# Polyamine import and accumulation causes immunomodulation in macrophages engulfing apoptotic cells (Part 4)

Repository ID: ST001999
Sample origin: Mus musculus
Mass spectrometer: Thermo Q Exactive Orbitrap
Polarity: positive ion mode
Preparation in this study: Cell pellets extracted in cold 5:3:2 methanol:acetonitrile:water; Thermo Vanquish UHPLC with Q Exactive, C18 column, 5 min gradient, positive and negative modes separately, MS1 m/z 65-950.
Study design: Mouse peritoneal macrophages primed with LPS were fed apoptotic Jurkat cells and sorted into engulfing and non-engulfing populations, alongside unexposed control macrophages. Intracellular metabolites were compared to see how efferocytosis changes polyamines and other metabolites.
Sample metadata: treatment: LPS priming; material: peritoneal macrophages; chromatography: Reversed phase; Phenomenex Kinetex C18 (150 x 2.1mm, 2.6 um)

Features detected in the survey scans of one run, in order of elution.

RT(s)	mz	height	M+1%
229	131.552	4.8e5	-
229	242.021	4.0e5	-
229	220.462	3.5e5	-
230	192.022	5.0e5	-
230	154.998	4.4e5	-
230	173.960	4.2e5	-
230	107.518	3.9e5	-
230	341.923	3.0e5	-
230	104.507	2.7e5	-
230	481.980	8.5e5	-
230	192.976	5.2e5	-
230	154.979	3.3e5	-
230	112.023	4.6e5	-
230	107.026	3.0e5	-
230	188.511	2.8e5	-
230	95.061	2.5e5	-
230	194.975	2.5e5	-
230	525.007	2.3e5	-
231	486.959	9.9e5	-
231	173.030	6.3e5	-
231	103.508	3.5e5	-
231	254.915	5.3e5	-
231	367.990	2.5e5	-
231	137.538	1.9e5	-
231	82.023	6.3e5	-
231	344.013	4.1e5	-
231	169.088	3.7e5	-
231	327.932	3.2e5	-
232	107.031	6.2e5	-
232	196.997	1.9e5	-
232	79.018	1.8e5	-
232	241.883	9.0e5	-
232	249.912	4.6e5	-
232	279.969	4.4e5	-
232	238.942	2.6e5	-
232	178.122	1.9e5	-
232	194.096	3.6e5	-
232	167.991	1.8e5	-
233	127.544	6.3e5	-
233	295.941	3.5e5	-
